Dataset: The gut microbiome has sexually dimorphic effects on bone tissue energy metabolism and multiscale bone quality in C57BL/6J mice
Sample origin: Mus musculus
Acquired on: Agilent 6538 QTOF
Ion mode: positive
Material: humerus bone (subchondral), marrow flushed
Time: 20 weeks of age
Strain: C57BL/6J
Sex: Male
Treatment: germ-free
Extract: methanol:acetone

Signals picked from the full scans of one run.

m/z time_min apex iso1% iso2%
451.788 21.96 1.4e3 - -
226.152 21.96 1.3e3 - -
114.088 21.98 1.7e3 - -
706.728 21.98 1.3e3 - -
337.870 22.00 2.2e3 - -
733.737 22.00 1.9e3 - -
623.742 22.00 1.2e3 - -
480.803 22.03 2.2e3 - -
648.769 22.03 2.2e3 - -
536.769 22.03 1.2e3 - -
422.854 22.03 1.2e3 - -
675.778 22.05 2.5e3 - -
532.844 22.05 1.9e3 - -
733.747 22.05 1.9e3 - -
249.904 22.05 1.5e3 - -
395.830 22.05 1.4e3 - -
226.173 22.05 1.4e3 - -
650.763 22.05 1.4e3 - -
702.804 22.05 1.2e3 - -
845.734 22.05 1.1e3 - -
903.694 22.05 1.0e3 - -
362.890 22.07 5.5e3 - -
420.853 22.07 4.1e3 - -
447.872 22.07 3.4e3 - -
505.829 22.07 3.3e3 - -
393.833 22.07 2.3e3 - -
310.855 22.07 2.0e3 - -
621.746 22.07 1.1e3 - -
308.859 22.09 3.5e3 - -
252.893 22.09 2.2e3 - -
563.787 22.09 2.1e3 - -
256.261 22.09 1.3e3 - -
225.875 22.09 1.2e3 - -
335.872 22.12 5.3e3 - -
250.900 22.12 4.9e3 - -
165.922 22.12 3.3e3 - -
478.807 22.12 2.3e3 - -
439.819 22.12 1.5e3 - -
132.063 22.12 1.2e3 - -
172.089 22.14 2.1e3 - -
354.840 22.14 1.5e3 - -
158.066 22.16 3.1e3 - -
269.860 22.16 2.4e3 - -
413.891 22.16 1.5e3 - -
173.076 22.16 1.4e3 - -
108.008 22.16 1.2e3 - -
124.784 22.16 1.1e3 - -
245.095 22.19 3.2e3 - -
148.089 22.19 3.1e3 - -
174.143 22.19 2.8e3 - -
124.567 22.19 2.3e3 - -
124.578 22.19 2.3e3 - -
260.925 22.19 2.1e3 - -
123.054 22.19 1.6e3 - -
297.164 22.19 1.6e3 - -
337.097 22.19 1.4e3 - -
124.400 22.21 3.7e3 - -
151.121 22.21 3.1e3 - -
161.101 22.21 2.8e3 - -
223.878 22.21 2.0e3 - -
124.489 22.23 2.8e3 - -
175.118 22.23 2.7e3 - -
233.906 22.23 2.1e3 - -
180.147 22.23 1.3e3 - -
189.134 22.25 2.2e3 - -
133.072 22.25 2.1e3 - -
331.204 22.25 1.9e3 - -
318.884 22.25 1.8e3 - -
369.292 22.25 1.3e3 - -
301.895 22.30 1.4e3 - -
438.187 22.32 2.8e3 - -
162.992 22.32 2.7e3 - -
116.102 22.32 1.9e3 - -
453.164 22.32 1.6e3 - -
289.119 22.34 3.4e3 - -
206.890 22.34 2.5e3 - -
231.058 22.34 2.1e3 - -
215.119 22.34 1.7e3 - -
175.952 22.37 2.5e3 - -
369.880 22.37 2.0e3 - -
522.594 22.41 2.9e3 - -
551.624 22.41 2.6e3 - -
161.013 22.43 1.9e3 - -
305.154 22.46 5.7e3 - -
198.125 22.46 4.5e3 - -
285.329 22.46 3.7e3 - -
268.257 22.46 2.0e3 - -
245.133 22.46 1.9e3 - -
289.155 22.46 1.9e3 - -
389.243 22.46 1.9e3 - -
464.885 22.46 1.6e3 - -
522.586 22.48 2.5e3 - -
296.289 22.48 2.4e3 - -
368.417 22.48 2.3e3 - -
311.923 22.50 2.6e3 - -
709.810 22.50 2.2e3 - -
226.210 22.50 2.0e3 - -
104.012 22.50 1.5e3 - -
550.620 22.53 5.8e3 - -
133.956 22.53 2.5e3 - -
641.825 22.53 2.3e3 - -
124.353 22.53 2.2e3 - -
124.377 22.53 2.0e3 - -
379.913 22.55 3.3e3 - -
213.139 22.55 2.7e3 - -
777.808 22.55 1.9e3 - -
651.855 22.57 2.9e3 - -
709.819 22.57 2.7e3 - -
146.978 22.57 2.6e3 - -
295.147 22.57 2.5e3 - -
573.840 22.57 2.5e3 - -
744.839 22.57 2.4e3 - -
641.833 22.59 2.6e3 - -
447.894 22.62 4.4e3 - -
557.874 22.62 2.3e3 - -
124.237 22.62 2.3e3 - -
410.847 22.62 2.2e3 - -
394.876 22.62 2.1e3 - -
447.901 22.66 4.1e3 - -
583.873 22.66 3.6e3 - -
437.867 22.71 2.9e3 - -
981.770 22.71 2.0e3 - -
349.176 22.71 1.8e3 - -
922.803 22.71 1.6e3 - -
719.843 22.73 2.8e3 - -
104.104 22.75 5.8e3 - -
556.848 22.75 5.2e3 - -
489.882 22.75 2.5e3 - -
289.155 22.75 1.9e3 - -
598.842 22.78 4.2e3 - -
625.854 22.78 3.2e3 - -
515.882 22.78 3.0e3 - -
227.158 22.78 2.8e3 - -
761.829 22.80 2.7e3 - -
109.081 22.80 1.9e3 - -
693.843 22.82 2.9e3 - -
913.778 22.82 1.8e3 - -
641.833 22.84 2.0e3 - -
666.822 22.87 2.7e3 - -
682.794 22.87 2.0e3 - -
802.797 22.89 2.7e3 - -
845.790 22.89 2.3e3 - -
161.013 22.89 2.3e3 - -
184.887 22.93 4.5e3 - -
284.907 22.93 2.6e3 - -
490.861 22.93 2.3e3 - -
139.117 22.96 5.4e3 - -
558.852 22.96 2.7e3 - -
354.892 22.96 2.4e3 - -
818.770 22.96 2.0e3 - -
368.417 23.00 2.2e3 - -
750.783 23.00 2.1e3 - -
954.742 23.00 1.9e3 - -
614.810 23.03 2.1e3 - -
184.883 23.05 3.0e3 - -
354.886 23.05 2.8e3 - -
259.108 23.05 2.8e3 - -
289.119 23.05 2.8e3 - -
913.774 23.05 1.9e3 - -
116.102 23.07 3.0e3 - -
162.992 23.09 4.4e3 - -
709.810 23.09 2.0e3 - -
104.958 23.12 3.9e3 - -
762.809 23.12 2.7e3 - -
886.757 23.12 1.9e3 - -
705.573 23.14 2.6e3 - -
626.838 23.14 2.5e3 - -
786.826 23.14 2.3e3 - -
490.861 23.16 2.5e3 - -
217.077 23.18 2.6e3 - -
1074.742 23.21 1.5e3 - -
812.830 23.25 2.8e3 - -
948.803 23.25 2.6e3 - -
651.855 23.27 2.9e3 - -
830.796 23.27 2.3e3 - -
922.800 23.27 1.9e3 - -
1168.731 23.30 2.3e3 - -
923.805 23.30 2.3e3 - -
787.831 23.32 3.2e3 - -
447.894 23.32 3.1e3 - -
1032.761 23.32 3.0e3 - -
854.815 23.34 2.6e3 - -
744.839 23.37 5.4e3 - -
666.822 23.37 3.3e3 - -
694.824 23.37 2.9e3 - -
938.768 23.37 2.5e3 - -
1236.718 23.37 2.0e3 - -
896.787 23.39 4.9e3 - -
1100.746 23.39 2.4e3 - -
305.148 23.41 4.7e3 - -
870.783 23.41 2.4e3 - -
431.913 23.41 2.2e3 - -
161.013 23.41 2.2e3 - -
1016.789 23.41 2.1e3 - -
558.852 23.43 3.1e3 - -
880.818 23.46 3.1e3 - -
839.832 23.46 2.0e3 - -
964.773 23.48 3.7e3 - -
422.875 23.48 3.0e3 - -
331.204 23.48 2.6e3 - -
